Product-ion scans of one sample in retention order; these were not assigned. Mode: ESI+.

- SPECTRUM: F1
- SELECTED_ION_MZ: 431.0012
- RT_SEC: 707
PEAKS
139.0783	0.06
147.0816	0.10
149.0549	0.06
151.0877	0.07
158.9610	0.25
159.9628	0.06
165.0923	0.06
205.1058	0.06
206.1558	0.06
211.0902	0.06
226.9508	1.00
227.9639	0.08
239.1607	0.07
250.8327	0.07
265.9598	0.06
294.9385	0.12
297.9923	0.07
298.9755	0.06
303.0836	0.06
311.2927	0.08
346.2398	0.07
351.3792	0.07
384.2069	0.06
389.2114	0.06
415.2524	0.10
428.2829	0.06
429.2505	0.07
429.3248	0.33

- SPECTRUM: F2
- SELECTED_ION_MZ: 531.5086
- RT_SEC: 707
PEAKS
119.0866	0.17
122.0909	0.15
123.1176	0.18
140.1456	0.15
161.1326	0.17
191.1051	0.88
191.1381	0.17
192.1119	0.18
218.0854	0.17
219.0885	0.16
226.9506	0.64
253.1055	0.29
274.2031	0.17
342.3608	0.27
352.3731	0.16
353.3625	0.16
363.1542	0.17
381.2291	0.16
399.3529	0.19
497.3115	0.18
512.4269	0.17
527.5474	0.20
528.4152	0.44
528.5607	0.61
529.3054	0.34
529.4229	1.00
529.5513	0.30
529.8297	0.21

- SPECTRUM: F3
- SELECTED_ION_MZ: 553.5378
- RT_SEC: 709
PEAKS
117.0544	0.10
122.0954	0.10
173.0941	0.10
178.1728	0.11
216.9353	0.11
253.2241	0.10
279.1812	0.11
346.2364	0.10
352.2491	0.10
352.8941	0.14
367.2574	0.11
387.3573	0.10
482.2598	0.13
487.3564	0.11
492.5549	0.12
508.5467	0.22
509.5471	0.11
514.8625	0.10
538.7736	0.12
550.3512	0.11
550.4102	0.14
550.4520	0.15
550.6290	0.35
551.3581	1.00
551.4991	0.12
551.5621	0.10
551.6305	0.33
551.8243	0.19

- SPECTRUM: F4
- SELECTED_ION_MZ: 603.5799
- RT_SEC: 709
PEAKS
158.9617	1.00
164.9616	0.43
197.9710	0.33
219.0357	0.37
227.1308	0.35
232.1329	0.35
233.1557	0.30
235.8492	0.32
256.1041	0.31
259.1989	0.32
265.9622	0.51
277.2794	0.43
291.1929	0.56
293.2033	0.34
362.9314	0.64
394.3000	0.35
433.3263	0.33
469.9180	0.31
482.5283	0.31
494.2860	0.35
517.3985	0.33
531.4351	0.32
539.4528	0.32
562.3164	0.30
573.3495	0.36
600.4846	0.44
601.3465	0.36
601.4688	1.00

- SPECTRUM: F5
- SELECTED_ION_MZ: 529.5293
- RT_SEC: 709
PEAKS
158.9604	0.06
191.1108	0.07
226.9511	0.12
242.2852	0.08
243.2874	0.05
249.1103	0.07
250.1118	0.06
254.2833	0.06
255.2889	0.07
282.3192	0.11
284.2944	0.06
294.3128	0.12
312.3268	0.42
313.3330	0.22
322.3477	0.11
340.3606	0.35
341.3604	0.11
342.3580	0.11
362.9329	0.05
447.3571	0.06
463.0940	0.06
489.3791	0.07
491.3823	0.05
526.2878	0.08
526.5560	0.97
527.3051	0.07
527.4103	0.26
527.5591	1.00

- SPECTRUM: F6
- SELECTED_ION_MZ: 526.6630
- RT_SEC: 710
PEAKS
144.9417	0.08
158.9652	0.08
185.2125	0.08
240.2720	0.22
243.2890	0.11
249.1041	0.12
254.2805	0.16
267.2666	0.12
268.3008	0.08
269.3026	0.09
270.3138	0.09
272.2756	0.08
279.2805	0.08
282.3146	0.12
294.3115	0.18
295.3132	0.13
312.3242	1.00
313.3291	0.29
322.3446	0.10
323.3538	0.10
326.3482	0.10
340.3596	0.81
341.3582	0.38
508.5347	0.12
523.4162	0.09
523.6005	0.91
524.6042	0.41
524.8574	0.13

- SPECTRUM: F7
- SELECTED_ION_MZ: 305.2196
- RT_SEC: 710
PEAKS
53.9336	0.39
172.0301	0.26
222.2481	0.32
303.0453	0.26
303.1075	1.00
303.1402	0.26
303.1839	0.28

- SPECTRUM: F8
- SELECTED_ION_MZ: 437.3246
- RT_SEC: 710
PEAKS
115.0778	0.61
116.0532	0.73
133.0625	0.70
135.0067	0.67
135.1177	0.67
141.0870	0.82
181.0417	0.67
185.0880	0.64
214.2588	0.82
235.2228	0.59
242.2816	0.70
252.8756	0.74
300.9688	0.59
305.1550	0.83
321.8563	0.80
369.7204	0.56
371.1719	0.58
384.9286	0.59
385.4714	0.83
387.9953	0.68
418.2642	0.59
427.6966	0.64
434.2854	0.88
434.4012	0.59
435.1932	0.58
435.2965	0.61
435.3438	1.00
435.4469	0.74

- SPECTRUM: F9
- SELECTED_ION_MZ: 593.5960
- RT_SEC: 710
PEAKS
121.0663	0.29
123.0800	0.28
199.1707	0.38
200.1182	0.28
215.1013	0.25
215.1772	0.39
226.9635	0.30
254.2837	0.39
282.3152	0.43
291.2029	0.35
307.2754	0.29
313.1137	0.25
317.2484	0.30
326.2188	0.26
332.2191	0.24
337.2373	0.50
338.2383	0.35
341.2153	0.24
366.2204	0.23
475.3422	0.24
496.4685	0.26
525.2925	0.99
525.3758	0.33
526.2942	0.74
527.2839	0.24
547.2578	0.26
590.5287	0.27
591.4535	1.00

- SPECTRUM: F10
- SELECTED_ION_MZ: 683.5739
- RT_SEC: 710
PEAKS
105.0787	0.68
189.0859	0.52
201.1017	0.50
203.1867	0.44
204.0100	0.51
226.9545	0.66
232.1750	0.54
245.9594	0.44
305.1620	0.62
317.2041	0.44
341.2043	0.48
362.9265	0.46
371.2140	0.75
377.2286	0.58
409.2348	0.45
459.2853	0.47
501.4063	0.61
548.8322	0.49
555.2651	0.45
580.5057	0.56
604.5934	0.45
614.3551	0.60
616.3952	0.93
665.0209	0.49
667.6044	0.52
680.2803	0.52
680.4458	0.97
681.4623	1.00

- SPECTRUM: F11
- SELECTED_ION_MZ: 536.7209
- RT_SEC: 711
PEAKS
78.1131	0.37
122.0711	0.41
127.0317	0.37
189.0914	0.52
190.0914	0.72
203.0647	0.41
226.9534	1.00
254.2761	0.42
256.2629	0.35
264.2692	0.57
265.9592	0.87
268.3206	0.54
284.3262	0.40
310.2718	0.35
377.1490	0.41
430.9123	0.39
458.9476	0.49
469.3323	0.35
469.4047	0.39
494.5339	0.92
495.5380	0.53
533.3585	0.70
533.4131	0.45
533.5793	0.49
533.8378	0.35
534.4562	0.38
534.5001	0.55
534.7668	0.40

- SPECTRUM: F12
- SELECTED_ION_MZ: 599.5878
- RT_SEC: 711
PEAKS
144.0758	0.10
200.1407	0.09
226.9503	0.34
227.1784	0.11
257.2545	0.09
271.1375	0.12
279.2307	0.09
285.1299	0.09
290.2021	0.09
291.1955	0.21
292.9542	0.09
294.9383	0.11
299.2953	0.10
309.2842	0.11
315.1839	0.09
347.2231	0.12
362.9281	0.10
372.1846	0.10
430.9194	0.14
552.5817	0.11
561.2780	0.09
563.4658	0.12
595.3806	0.13
596.3826	0.10
596.6345	0.16
597.3881	0.20
597.4630	1.00
597.6297	0.10

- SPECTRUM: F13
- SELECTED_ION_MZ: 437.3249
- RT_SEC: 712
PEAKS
107.1421	0.22
127.1098	0.23
136.1067	0.24
165.0989	0.23
184.8845	0.17
229.2307	0.18
267.1511	0.18
293.1066	0.21
320.8604	0.18
322.8521	0.17
347.7805	0.21
351.1058	0.20
354.1210	0.19
371.1671	0.12
389.1002	0.21
391.3367	0.17
402.7429	0.18
434.2777	0.11
434.3081	0.27
434.3688	0.15
435.1219	0.22
435.2129	0.11
435.2922	0.14
435.3432	1.00

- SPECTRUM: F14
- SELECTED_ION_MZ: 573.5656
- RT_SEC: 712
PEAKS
95.0829	0.19
132.9932	0.17
133.1264	0.19
139.0356	0.18
145.0947	0.19
226.9469	0.18
229.1102	0.20
263.1637	0.17
265.1779	0.65
283.2842	0.23
295.1712	0.22
300.9820	0.33
316.2011	0.19
333.1181	0.19
334.3467	0.18
363.1454	0.18
376.3292	0.20
404.1697	0.19
463.7559	0.19
489.4254	0.21
521.4503	0.18
531.1090	0.21
555.5126	0.18
570.3148	0.35
570.5803	0.27
571.3152	0.29
571.4293	1.00
571.4972	0.32

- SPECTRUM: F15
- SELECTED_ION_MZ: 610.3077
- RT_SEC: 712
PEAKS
147.0681	0.36
149.0429	0.25
195.1471	0.24
218.2081	0.26
221.0847	0.71
222.0814	0.38
239.0962	0.37
266.9657	0.24
266.9978	0.30
281.0527	0.54
282.0498	0.35
282.2824	0.31
285.0094	0.69
299.0656	0.36
355.0682	0.88
356.0671	1.00
357.0621	0.35
400.9835	0.45
439.2156	0.26
531.5447	0.26
551.4722	0.24
607.3278	0.24
607.4211	0.28
607.4754	0.35
607.5759	0.27
607.6513	0.30
608.5259	0.34
608.6724	0.88

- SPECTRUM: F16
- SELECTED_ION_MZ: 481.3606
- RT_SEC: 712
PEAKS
126.0979	0.30
133.1011	0.49
209.0391	0.34
213.9466	0.33
227.1391	0.45
228.2647	0.34
269.8801	0.56
277.0298	0.31
303.2004	0.32
307.2013	0.48
311.1934	0.35
344.1425	0.33
410.1559	0.43
435.3834	0.31
437.3577	0.35
438.4820	0.35
441.2969	1.00
442.3028	0.54
450.9142	0.30
452.8345	0.34
459.3146	0.49
462.3344	0.30
462.5056	0.31
474.7988	0.32
478.2997	0.31
478.5391	0.51
479.3355	0.30
479.5065	0.49

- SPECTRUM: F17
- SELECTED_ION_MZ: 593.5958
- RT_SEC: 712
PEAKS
137.0950	0.34
151.1166	0.35
154.0784	0.32
157.0813	0.33
190.0881	0.29
201.0758	0.29
226.9478	0.33
258.1705	0.35
269.3312	0.29
295.2191	0.41
303.1172	0.39
317.2048	0.44
335.2314	0.29
337.2338	0.34
338.2474	0.55
340.1933	0.28
361.1121	0.29
372.2603	0.29
525.2880	1.00
529.8716	0.28
549.0544	0.29
554.4292	0.28
580.4579	0.30
589.8729	0.29
591.2365	0.34
591.3525	0.32
591.4157	0.93
591.4669	0.65

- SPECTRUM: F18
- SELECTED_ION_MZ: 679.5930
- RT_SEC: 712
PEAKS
173.1327	0.44
187.0988	0.37
226.1293	0.34
226.9505	0.80
231.0872	0.34
233.1638	0.33
254.9484	0.37
264.2703	0.41
271.1302	0.39
291.2191	0.39
297.2773	0.35
358.9375	0.35
399.3042	0.51
553.3849	0.35
579.3890	0.55
581.3983	0.34
593.4183	0.51
601.5768	0.43
623.5098	0.38
635.4098	0.46
646.6296	0.40
676.5259	0.39
677.1837	0.39
677.4162	0.96
677.4249	0.48
677.4457	0.69
677.4863	0.74
677.5273	1.00

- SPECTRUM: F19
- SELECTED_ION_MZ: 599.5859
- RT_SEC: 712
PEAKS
111.0766	0.14
133.0896	0.16
226.9495	0.48
253.2072	0.14
259.1305	0.21
269.1498	0.13
273.1916	0.16
282.3172	0.14
286.0606	0.14
291.1920	0.22
313.2724	0.16
315.1885	0.18
362.9296	0.20
391.1910	0.14
499.4464	0.16
513.2227	0.13
529.3267	0.17
529.4240	0.18
530.3160	0.15
533.4962	0.15
558.2213	0.14
596.3846	0.35
596.4264	0.22
596.5203	0.32
596.9252	0.15
597.3817	0.32
597.4579	1.00
597.5640	0.16

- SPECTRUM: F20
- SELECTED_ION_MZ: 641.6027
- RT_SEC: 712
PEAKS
99.0762	0.05
220.0578	0.06
223.0907	0.06
235.0544	0.05
249.1425	0.08
271.0876	0.07
279.2240	0.06
283.2574	0.07
289.1763	0.14
297.2945	0.06
318.2211	0.06
331.1872	0.07
333.1957	0.06
357.2093	0.06
363.1754	0.11
365.1923	0.08
367.2094	0.06
397.2155	0.06
509.3894	0.06
577.4948	0.05
625.4391	0.06
638.2172	0.06
638.4406	0.07
638.4765	0.07
638.8662	0.08
639.3364	0.07
639.4073	1.00
639.5024	0.19

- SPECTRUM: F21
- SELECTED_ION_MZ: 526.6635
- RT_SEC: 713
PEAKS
209.1856	0.05
226.9509	0.20
242.2826	0.09
254.2800	0.11
254.3016	0.09
267.2626	0.09
270.3145	0.13
282.3169	0.08
283.3169	0.07
294.3176	0.09
299.1996	0.11
312.3257	0.58
313.3313	0.27
321.1735	0.05
322.3434	0.09
323.3477	0.08
340.3564	0.79
341.3579	0.26
368.3887	0.05
373.8893	0.05
508.5462	0.07
522.5881	0.05
523.2789	0.07
523.4167	0.06
523.5994	1.00
524.1429	0.05
524.3835	0.07
524.6027	0.38

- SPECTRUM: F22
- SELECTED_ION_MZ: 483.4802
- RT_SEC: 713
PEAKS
123.1148	0.09
125.1321	0.13
158.9621	0.11
165.1677	0.11
195.1829	0.10
205.0808	0.15
227.1368	0.30
233.9206	0.09
244.2264	0.09
255.1737	0.10
271.3199	0.09
300.0346	0.09
311.1895	0.13
347.1681	0.10
359.1217	0.09
371.2163	0.11
383.1684	0.09
389.3666	0.11
413.3086	0.11
429.9445	0.10
441.2951	0.29
442.3009	0.14
443.1393	0.09
480.5483	0.48
481.1710	0.10
481.2597	1.00
481.4014	0.12
481.5569	0.49

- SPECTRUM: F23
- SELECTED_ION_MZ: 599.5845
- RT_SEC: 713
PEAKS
133.0894	0.19
158.9634	0.35
163.1486	0.20
226.9478	0.37
276.2017	0.21
284.8231	0.21
287.2662	0.23
291.1912	1.00
313.2714	0.27
362.9232	0.32
403.3975	0.23
418.2584	0.24
430.9222	0.19
458.2996	0.20
472.4122	0.20
513.2491	0.25
533.4127	0.20
535.4918	0.24
563.4729	0.20
564.4741	0.29
590.0123	0.21
596.3887	0.53
596.9213	0.30
597.2891	0.28
597.3328	0.25
597.3915	0.54
597.4601	0.84
597.5955	0.29

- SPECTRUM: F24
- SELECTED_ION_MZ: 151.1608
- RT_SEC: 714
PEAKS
91.0767	0.05
99.9296	0.04
104.0446	0.05
105.0415	0.05
106.0668	0.06
107.0714	0.05
120.0791	0.25
120.1109	0.04
121.0899	0.12
122.0882	0.05
134.0980	0.17
135.1032	1.00
136.1081	0.26
137.0320	0.08
137.1099	0.12
148.9546	0.04
149.1177	0.06

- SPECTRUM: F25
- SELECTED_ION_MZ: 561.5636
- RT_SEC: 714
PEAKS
133.0874	0.38
141.1718	0.39
153.0946	0.31
191.1046	0.30
199.1703	0.33
223.0195	0.38
223.1295	0.32
253.2201	0.34
263.1403	0.34
277.1559	0.38
281.1485	0.35
282.3140	0.91
291.1952	0.68
310.3658	0.35
321.8557	0.36
335.2183	0.33
356.2550	0.32
479.3588	0.35
499.4246	0.33
505.3293	0.32
523.5247	0.36
529.3225	0.31
531.5038	0.32
546.6238	0.31
559.2662	0.33
559.3124	0.32
559.3447	0.84
559.4324	1.00

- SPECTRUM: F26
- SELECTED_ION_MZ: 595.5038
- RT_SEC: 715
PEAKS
163.8461	0.38
176.1514	0.44
207.1277	0.34
226.9508	0.47
269.3091	0.45
282.3117	0.88
294.9288	0.33
296.3314	0.33
304.9702	0.36
315.1973	0.38
327.2396	0.36
354.1924	0.33
430.9185	0.54
495.3686	0.35
525.2876	0.64
526.2941	0.55
534.4759	0.44
547.3497	0.40
550.5931	0.64
555.4515	0.33
556.5446	0.48
577.4116	0.43
592.4487	0.45
592.4907	0.51
593.3363	0.47
593.4170	1.00
593.4677	0.84
593.5115	0.38

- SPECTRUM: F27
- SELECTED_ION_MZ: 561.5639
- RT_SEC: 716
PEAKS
132.9913	0.21
158.9727	0.19
173.0808	0.21
183.1737	0.22
193.1210	0.19
193.1929	0.19
210.2266	0.19
212.1023	0.22
226.9512	0.21
272.1016	0.23
277.1863	0.19
291.1928	1.00
292.1983	0.61
293.7244	0.19
305.2593	0.20
307.2162	0.20
333.2099	0.18
333.2462	0.20
362.9340	0.19
489.3607	0.19
491.3003	0.21
493.1313	0.18
515.3498	0.19
557.5132	0.20
558.4517	0.41
559.0916	0.19
559.3243	0.35
559.4271	0.84

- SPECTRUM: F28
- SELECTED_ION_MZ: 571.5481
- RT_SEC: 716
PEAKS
123.1175	0.15
129.0987	0.15
137.1374	0.14
139.1204	0.14
161.0113	0.12
188.0995	0.17
215.1568	0.13
227.9528	0.13
237.2259	0.13
261.2271	0.13
267.2592	0.14
269.2160	0.14
277.2161	0.13
301.2018	0.12
315.1909	0.39
349.2042	0.14
485.3625	0.16
513.4045	0.14
522.5775	0.13
528.4816	0.13
532.4549	0.17
550.5303	0.13
567.7168	0.14
568.3096	0.21
568.5563	0.18
568.6132	0.18
569.3165	1.00
569.4210	0.35

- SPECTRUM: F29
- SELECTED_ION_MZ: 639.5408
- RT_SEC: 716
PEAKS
105.0705	0.29
130.1590	0.27
145.0615	0.30
148.1137	0.28
217.9207	0.27
287.1629	0.30
315.1906	0.49
316.1997	0.29
321.1820	0.28
322.7172	0.30
328.0903	0.27
365.1901	0.52
379.2023	0.27
397.1968	0.29
485.3898	0.28
519.9852	0.27
569.3109	0.56
571.4360	1.00
574.4774	0.40
575.4753	0.34
577.4964	0.32
636.4200	0.65
636.5307	0.32
637.3214	0.31
637.4159	0.44
637.4803	0.41
637.5261	0.54
637.9681	0.28

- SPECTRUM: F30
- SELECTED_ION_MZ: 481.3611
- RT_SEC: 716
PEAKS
122.0953	0.52
128.1487	0.49
149.0246	0.64
161.0189	0.64
185.1124	0.47
209.0915	0.44
210.1170	0.48
215.0838	0.46
217.0639	0.45
242.2816	0.60
247.2154	0.60
254.2792	0.52
256.2629	0.54
256.3044	0.56
268.1251	0.46
295.3225	0.55
348.8064	0.44
412.2310	0.43
415.2502	0.48
439.2752	0.49
441.3013	1.00
441.3586	0.48
442.3011	0.44
478.7798	0.45
479.2458	0.43
479.2824	0.52
479.3381	0.49
479.4032	0.71

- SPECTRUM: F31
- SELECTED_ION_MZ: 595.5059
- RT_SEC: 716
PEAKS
119.0876	0.34
151.0754	0.34
155.0683	0.36
173.0991	0.32
226.9530	0.34
294.9294	0.44
305.1650	0.30
309.2003	0.34
333.9585	0.32
334.2240	0.37
341.2032	0.32
343.1034	0.33
343.2619	0.43
451.3297	0.32
478.4055	0.34
492.5748	0.32
506.5686	0.32
525.2896	1.00
526.2836	0.51
527.2894	0.32
551.4457	0.32
559.3940	0.55
563.4627	0.34
592.4578	0.55
593.4068	0.58
593.4702	0.76
593.4806	0.76
593.5350	0.64

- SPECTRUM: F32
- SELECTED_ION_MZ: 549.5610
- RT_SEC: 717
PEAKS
95.0851	0.21
111.1229	0.23
158.9640	0.21
206.0784	0.20
215.0865	0.21
217.2015	0.22
222.1441	0.22
230.1279	0.22
240.2756	0.19
254.2179	0.20
281.9334	0.19
291.1959	0.20
383.2671	0.20
440.2638	0.21
446.4812	0.22
472.7036	0.21
481.2620	0.63
482.2795	0.20
491.4004	0.21
492.5424	0.56
504.2536	0.23
514.3159	0.20
532.4499	0.21
534.4874	0.22
546.4067	0.33
547.2964	0.33
547.3817	0.27
547.4285	1.00

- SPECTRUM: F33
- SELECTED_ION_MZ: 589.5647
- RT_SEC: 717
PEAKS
95.0521	0.23
157.0817	0.19
182.1248	0.21
184.0768	0.19
273.1770	0.29
291.1959	0.20
315.1130	0.20
322.3024	0.20
333.2011	1.00
334.2008	0.54
342.2081	0.23
461.7708	0.20
496.4637	0.20
525.2919	0.58
525.3936	0.31
529.4191	0.68
543.4935	0.20
547.4343	0.19
568.6080	0.21
571.4316	0.20
571.4964	0.20
586.4447	0.30
586.4993	0.20
587.2513	0.20
587.3077	0.31
587.3929	0.26
587.4741	0.42
587.5466	0.88

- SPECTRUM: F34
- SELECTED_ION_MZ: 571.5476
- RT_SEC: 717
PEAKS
122.0974	0.14
157.1193	0.13
240.2759	0.14
259.1215	0.13
265.1747	0.12
279.2260	0.13
289.2638	0.13
291.2299	0.13
293.2113	0.25
296.1845	0.15
299.9254	0.16
301.2007	0.17
315.1905	0.53
316.1951	0.29
341.2187	0.13
344.2466	0.15
345.2360	0.14
430.9367	0.15
431.3788	0.13
471.3831	0.15
472.3619	0.13
485.2973	0.13
531.4225	0.14
533.4467	0.14
550.5999	0.15
553.4202	0.26
569.3155	1.00
569.4295	0.27

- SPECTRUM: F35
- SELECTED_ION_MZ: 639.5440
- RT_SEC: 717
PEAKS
117.0864	0.15
135.1199	0.14
222.1144	0.26
265.1877	0.15
279.2304	0.15
286.1891	0.19
301.2078	0.19
315.1891	0.38
316.1936	0.18
317.2818	0.14
357.2012	0.14
368.8942	0.16
430.9171	0.15
431.2920	0.15
503.9220	0.17
531.4403	0.16
532.4453	0.16
553.2861	0.21
569.3106	0.41
569.5288	0.14
570.3506	0.16
571.4291	1.00
572.4341	0.27
573.4415	0.25
636.4263	0.28
636.5022	0.28
637.3441	0.22
637.4091	0.38

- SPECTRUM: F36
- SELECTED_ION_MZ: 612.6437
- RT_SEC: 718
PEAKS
189.1213	0.47
201.1185	0.45
215.1803	0.42
223.2160	0.50
233.1884	0.39
239.0940	0.42
251.2006	0.87
252.1956	0.43
282.2743	0.79
299.0542	0.43
311.2261	0.70
319.2271	0.42
320.1307	0.40
333.2568	0.43
334.2346	0.47
336.2566	0.40
387.2898	0.40
413.3140	0.42
475.3722	0.43
542.4596	0.57
565.5742	0.56
570.0370	0.44
573.3101	0.42
610.3633	0.63
610.4286	0.49
610.4742	0.74
610.5257	0.64
610.6571	1.00

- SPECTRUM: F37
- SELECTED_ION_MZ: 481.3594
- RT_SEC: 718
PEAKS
171.0657	0.26
185.0121	0.28
195.1252	0.25
211.2432	0.33
226.9504	0.40
228.2291	0.26
229.0685	0.24
235.2013	0.30
254.2949	0.30
256.2373	0.26
285.2944	0.28
287.1492	0.26
308.0814	0.29
312.1987	0.34
337.1475	0.27
389.3326	0.27
400.1404	0.29
413.1805	0.30
415.2377	0.31
435.3677	0.29
441.3004	1.00
442.2700	0.33
443.3042	0.26
463.4098	0.26
478.3334	0.26
479.3404	0.38
479.4033	0.29
481.3535	0.56

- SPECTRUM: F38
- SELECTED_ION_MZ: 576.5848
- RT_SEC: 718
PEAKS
122.0930	0.13
201.0705	0.15
222.1204	0.14
235.2135	0.13
247.1311	0.13
250.1049	0.13
254.2847	0.13
265.1617	0.14
269.1098	0.13
284.3004	0.17
299.1898	0.13
391.1800	0.17
401.2162	0.13
440.9571	0.14
445.3132	0.13
485.3894	0.14
495.3648	0.13
519.4405	0.13
529.3461	0.15
557.4752	0.13
558.4718	0.13
560.5424	0.17
571.4250	0.13
573.1005	0.14
573.3954	0.13
573.4451	1.00
574.3939	0.31
574.4512	0.67

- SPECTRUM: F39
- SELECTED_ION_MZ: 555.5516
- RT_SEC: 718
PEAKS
123.1174	0.10
129.9886	0.12
179.1795	0.18
223.1090	0.08
228.9330	0.09
235.2037	0.27
251.2043	0.09
254.2885	0.08
265.9653	0.09
270.2142	0.09
277.2059	0.13
278.1509	0.10
278.2106	0.11
299.1968	0.11
303.1941	0.11
319.2128	0.09
327.2940	0.08
431.2176	0.09
489.4323	0.11
497.2443	0.09
535.4522	0.11
539.4586	0.11
552.3574	0.19
552.4632	0.16
552.6074	0.13
553.2994	0.11
553.3926	0.34
553.4364	1.00

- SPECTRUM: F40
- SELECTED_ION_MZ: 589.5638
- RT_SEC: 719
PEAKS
125.1123	0.18
151.1509	0.16
206.1981	0.13
253.0681	0.14
264.0803	0.13
269.1453	0.15
273.1989	0.14
290.2592	0.16
301.1116	0.14
311.0076	0.13
314.2372	0.13
319.2657	0.18
333.2036	1.00
334.2041	0.49
373.2133	0.13
391.2779	0.16
455.3279	0.13
523.2789	0.14
525.2801	0.35
529.4135	0.21
530.4109	0.26
550.2720	0.15
586.4615	0.29
586.5343	0.16
587.2906	0.28
587.3631	0.20
587.4462	0.56
587.5479	0.61

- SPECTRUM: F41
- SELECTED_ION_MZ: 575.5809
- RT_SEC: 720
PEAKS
123.0774	0.08
123.1194	0.08
137.1370	0.09
171.1304	0.07
177.0556	0.10
185.1362	0.09
229.1272	0.08
235.1336	0.10
247.1709	0.08
253.1787	0.08
289.0330	0.09
305.0116	0.09
332.2410	0.07
397.7153	0.08
407.1793	0.08
436.3346	0.08
476.4129	0.08
492.5423	0.10
507.2772	0.07
507.3854	0.08
527.4578	0.08
541.4717	0.07
557.3721	0.08
569.4611	0.10
572.4351	0.16
573.2775	0.11
573.3382	0.21
573.4454	1.00

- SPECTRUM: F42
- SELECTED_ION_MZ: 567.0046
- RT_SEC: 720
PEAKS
125.0610	0.22
137.1090	0.20
147.1173	0.21
155.1124	0.20
158.9625	0.60
215.1765	0.18
226.9532	1.00
253.2103	0.19
273.1455	0.19
290.0250	0.20
311.2185	0.19
343.1945	0.18
358.3646	0.18
362.9242	0.92
363.9328	0.29
430.9142	0.56
501.3870	0.34
522.5552	0.28
529.3129	0.18
532.3477	0.19
548.3599	0.18
550.5099	0.20
563.4428	0.26
564.4600	0.25
564.6086	0.29
565.2846	0.54
565.3353	0.52
565.4753	0.19

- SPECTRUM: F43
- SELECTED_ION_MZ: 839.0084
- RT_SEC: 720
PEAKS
132.9817	0.08
163.9096	0.10
170.9768	0.08
185.1280	0.09
226.9504	1.00
257.0974	0.12
271.2219	0.09
362.9236	0.20
376.2442	0.10
430.9091	0.15
437.2786	0.08
438.4985	0.09
512.4971	0.08
559.4299	0.10
566.8830	0.12
597.4521	0.09
617.4185	0.09
634.8900	0.18
702.8654	0.33
703.8817	0.08
704.6122	0.10
705.6188	0.11
771.4899	0.17
771.5675	0.10
835.6102	0.14
835.6594	0.12
836.6116	0.12
837.4891	0.13

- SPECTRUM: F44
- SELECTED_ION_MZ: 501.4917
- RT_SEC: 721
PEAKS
158.9653	0.24
160.1712	0.09
162.1287	0.07
175.0281	0.10
184.8926	0.08
197.9701	0.08
210.1106	0.08
217.1185	0.10
218.1228	0.08
226.9513	1.00
226.9778	0.16
227.9595	0.09
261.1234	0.08
265.9653	0.08
294.9423	0.18
332.3305	0.09
333.1072	0.09
362.9257	0.13
430.9144	0.19
435.1633	0.09
438.3110	0.07
458.3853	0.10
476.9421	0.08
486.1689	0.10
498.3175	0.08
498.4285	0.09
498.8062	0.10
499.3476	0.12

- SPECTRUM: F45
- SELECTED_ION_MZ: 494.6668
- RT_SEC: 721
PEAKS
158.9697	0.16
214.0455	0.15
226.9512	1.00
242.2840	0.16
243.2853	0.20
270.3129	0.52
271.3266	0.15
282.3243	0.17
283.1903	0.17
289.1716	0.23
294.9379	0.16
303.8415	0.16
362.9288	0.22
388.0880	0.15
391.2695	0.16
398.1875	0.16
419.2481	0.19
437.2201	0.17
441.2066	0.17
447.4181	0.17
453.3802	0.20
455.3135	0.28
455.3867	0.17
491.4252	0.17
491.5526	0.17
492.2971	0.22
492.5617	0.30
492.8425	0.28

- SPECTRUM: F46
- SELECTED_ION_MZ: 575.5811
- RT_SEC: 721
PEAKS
129.9883	0.18
154.0906	0.19
163.0715	0.31
188.1507	0.16
193.0899	0.16
205.1258	0.22
211.1154	0.23
217.1921	0.16
257.2664	0.17
266.0204	0.19
284.2896	0.16
289.1750	0.16
301.2125	0.18
345.2458	0.16
361.2215	0.18
391.1475	0.16
443.3281	0.16
444.3541	0.17
496.4092	0.17
499.3930	0.17
509.7664	0.23
534.5395	0.17
541.3483	0.17
572.4373	0.36
573.3331	0.61
573.4490	1.00
573.5670	0.33
573.8532	0.24

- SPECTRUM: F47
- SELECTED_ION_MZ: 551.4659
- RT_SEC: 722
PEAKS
127.0380	0.93
151.0773	0.71
163.1132	0.70
168.1732	0.63
197.1589	0.52
230.1050	0.64
242.2850	0.58
252.2676	0.64
265.2566	0.54
272.2582	0.64
282.2836	1.00
282.3130	0.92
298.3072	0.55
325.3307	0.53
362.9290	0.53
464.5114	0.81
481.2636	0.94
481.3061	0.52
483.3780	1.00
491.3373	0.59
504.2914	0.54
537.4970	0.68
548.8560	0.52
549.3012	0.55
549.3385	0.71
549.4443	0.77
549.5671	0.52
549.6277	0.65

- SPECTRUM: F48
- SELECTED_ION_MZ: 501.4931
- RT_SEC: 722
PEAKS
109.0995	0.08
119.0861	0.08
121.0637	0.08
125.0943	0.07
158.9619	0.25
171.1017	0.08
175.0197	0.08
178.0896	0.08
184.8898	0.09
199.1785	0.13
220.1344	0.08
226.7430	0.08
226.9509	1.00
231.0870	0.09
237.1791	0.08
256.9665	0.09
294.9389	0.10
301.1284	0.09
317.2420	0.11
320.8671	0.09
362.9237	0.14
428.4196	0.08
437.2364	0.19
438.2733	0.08
485.3499	0.08
487.4770	0.10
498.2443	0.09
499.4166	0.11

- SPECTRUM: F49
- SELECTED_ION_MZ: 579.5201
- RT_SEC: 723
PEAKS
122.0947	0.13
129.9904	0.12
159.1151	0.14
161.0611	0.12
168.0828	0.16
181.1614	0.12
209.1078	0.12
249.1672	0.14
251.1990	0.22
282.3106	0.12
321.2411	0.12
344.0940	0.14
362.9286	0.15
363.1865	0.12
441.3286	0.13
447.8975	0.14
493.5513	0.15
503.3887	0.12
521.3677	0.16
531.4245	0.12
535.3812	0.13
536.4406	0.13
541.4319	0.18
576.4587	0.63
576.4951	1.00
576.8076	0.12
577.3919	0.15
577.4919	0.33

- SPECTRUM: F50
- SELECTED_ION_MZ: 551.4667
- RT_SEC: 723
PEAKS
169.0800	0.45
169.1033	0.63
188.0632	0.53
236.2299	0.42
238.2434	0.46
264.2867	0.45
277.2082	0.70
282.2755	0.76
298.3481	0.80
299.3215	0.42
312.2616	0.50
317.2133	0.53
393.2118	0.50
425.3031	0.41
441.2061	0.51
450.4108	0.60
481.2585	0.59
506.5096	0.58
508.5478	0.58
508.5940	0.46
536.5038	0.84
537.4962	0.70
548.4271	0.50
548.5486	0.43
548.6107	0.61
549.3011	0.48
549.4428	1.00
549.4965	0.77

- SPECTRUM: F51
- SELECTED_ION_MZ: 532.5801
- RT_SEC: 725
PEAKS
120.9873	0.29
226.9521	1.00
235.2011	0.42
270.3252	0.33
318.7862	0.40
362.2365	0.37
362.9222	0.49
397.2320	0.33
401.2634	0.31
404.3299	0.33
431.2463	0.41
451.0120	0.35
461.1635	0.30
482.2292	0.32
488.4154	0.33
489.3737	0.32
491.3785	0.43
497.8121	0.34
499.3849	0.33
503.8189	0.32
529.3125	0.30
529.4207	0.37
529.8195	0.32
529.8678	0.40
530.4388	0.42
530.5282	0.83
530.8163	0.37
530.8904	0.39

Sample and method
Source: Cyanobacteria
Mass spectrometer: maXis
Preparation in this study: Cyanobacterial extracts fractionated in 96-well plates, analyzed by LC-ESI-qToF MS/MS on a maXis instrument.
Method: LC-ESI-qToF MS/MS, maXis
Data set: Cyanobacteria
